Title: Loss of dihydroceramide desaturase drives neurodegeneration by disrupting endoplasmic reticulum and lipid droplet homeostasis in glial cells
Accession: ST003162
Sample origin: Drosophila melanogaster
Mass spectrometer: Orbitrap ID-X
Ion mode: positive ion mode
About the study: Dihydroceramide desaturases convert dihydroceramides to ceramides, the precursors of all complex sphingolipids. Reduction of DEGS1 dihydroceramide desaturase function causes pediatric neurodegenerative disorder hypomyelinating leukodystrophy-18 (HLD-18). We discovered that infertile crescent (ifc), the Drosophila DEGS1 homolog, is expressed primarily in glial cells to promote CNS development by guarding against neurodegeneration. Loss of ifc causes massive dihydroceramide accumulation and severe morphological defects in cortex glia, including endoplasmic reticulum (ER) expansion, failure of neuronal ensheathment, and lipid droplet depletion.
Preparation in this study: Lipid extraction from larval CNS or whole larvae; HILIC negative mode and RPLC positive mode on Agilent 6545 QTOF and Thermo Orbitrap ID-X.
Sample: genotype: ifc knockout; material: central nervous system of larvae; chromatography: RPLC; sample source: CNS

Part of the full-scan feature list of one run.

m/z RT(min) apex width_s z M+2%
476.395 7.19 6.2e4 6 1 -
484.400 7.19 4.4e4 4 1 -
628.500 7.28 6.1e4 6 1 -
271.917 7.33 5.7e4 9 - -
584.473 7.41 4.4e4 8 1 -
210.134 7.53 1.2e5 8 1 -
460.269 7.53 8.8e4 11 1 -
530.348 7.53 8.6e4 11 - -
448.291 7.53 7.7e4 13 1 -
431.384 7.53 6.6e4 9 1 -
540.447 7.53 5.5e4 7 1 -
399.395 7.53 5.1e4 3 1 -
274.274 7.53 5.0e4 11 - -
354.337 7.53 4.7e4 4 1 -
336.326 7.53 4.0e4 4 1 -
353.266 7.58 2.1e5 4 1 -
683.543 7.58 1.4e5 3 1 8
713.585 7.58 1.3e5 4 1 7
376.342 7.58 9.3e4 5 1 -
685.577 7.58 5.6e4 4 - -
731.596 7.58 5.6e4 4 - -
745.514 7.58 5.6e4 3 1 -
703.588 7.58 5.0e4 4 - -
708.543 7.58 4.2e4 3 - -
686.574 7.58 2.3e5 4 1 9
545.195 7.58 2.2e5 6 1 -
713.609 7.58 2.1e5 3 - -
704.585 7.58 2.1e5 4 1 7
313.274 7.58 1.8e5 6 1 -
731.619 7.58 1.7e5 4 - -
709.540 7.58 1.7e5 4 1 12
415.237 7.58 1.6e5 6 1 -
567.177 7.58 1.4e5 8 1 -
331.284 7.58 1.1e5 6 - -
902.809 7.58 9.5e4 5 - -
573.194 7.58 7.6e4 3 1 -
690.533 7.58 7.3e4 4 - -
727.601 7.58 7.2e4 4 1 -
765.123 7.58 6.9e4 3 1 -
940.756 7.58 6.6e4 5 - -
875.472 7.58 6.6e4 3 1 -
897.454 7.58 5.3e4 2 1 -
1078.772 7.58 4.6e4 5 - -
338.342 7.58 4.5e4 10 - -
743.141 7.58 4.5e4 5 1 -
415.212 7.58 4.5e4 11 - -
520.355 7.58 4.4e4 5 1 -
402.339 7.58 4.3e4 6 1 -
1138.701 7.58 4.3e4 2 - -
529.218 7.58 4.1e4 6 1 -
496.421 7.64 5.5e4 7 - -
757.775 7.64 4.3e4 8 - -
203.086 7.69 7.4e4 7 1 -
340.321 7.69 4.6e4 5 1 -
468.345 7.78 1.8e5 7 1 -
733.518 7.84 4.0e4 5 2 -
711.505 7.90 5.5e4 5 2 -
689.492 7.98 6.3e4 6 2 -
225.207 7.99 6.1e4 12 1 -
271.917 8.00 1.4e5 2 - -
406.855 8.00 6.3e4 4 - -
667.479 8.05 9.9e4 5 2 -
645.466 8.13 9.6e4 6 2 -
431.384 8.16 7.4e4 7 1 -
623.453 8.20 1.0e5 6 2 -
602.463 8.21 1.2e5 7 1 7
574.432 8.22 5.5e4 6 1 -
588.447 8.23 2.4e5 6 1 7
518.369 8.23 2.3e5 6 1 5
545.380 8.23 4.8e4 6 1 -
410.399 8.25 4.0e4 9 1 -
466.426 8.26 1.0e5 7 1 -
601.440 8.29 1.1e5 6 2 -
355.070 8.36 5.2e4 6 1 18
554.176 8.36 2.3e5 6 1 27
582.207 8.36 2.2e5 6 1 26
371.101 8.36 1.6e5 6 1 18
579.427 8.36 9.1e4 6 2 -
557.915 8.43 5.1e4 6 - -
1096.792 8.45 5.0e4 6 1 21
557.413 8.46 8.1e4 6 1 -
535.400 8.55 7.5e4 6 2 -
1052.766 8.55 4.8e4 6 1 25
1008.740 8.63 5.3e4 6 1 18
513.387 8.63 5.9e4 6 2 -
421.288 8.64 4.5e4 6 1 -
484.436 8.66 1.1e5 7 1 6
794.526 8.67 4.0e4 6 2 -
431.384 8.71 5.5e4 8 1 -
964.714 8.72 6.2e4 6 - -
491.374 8.73 4.0e4 6 2 -
377.262 8.75 4.4e4 7 1 -
772.513 8.78 5.8e4 5 2 -
253.239 8.81 6.0e4 13 1 -
920.688 8.83 7.9e4 5 1 19
225.207 8.86 9.5e4 18 1 -
750.500 8.90 6.4e4 6 2 -
636.424 8.90 5.3e4 10 - -
543.383 8.91 5.9e4 6 1 -
876.662 8.93 8.0e4 5 1 14
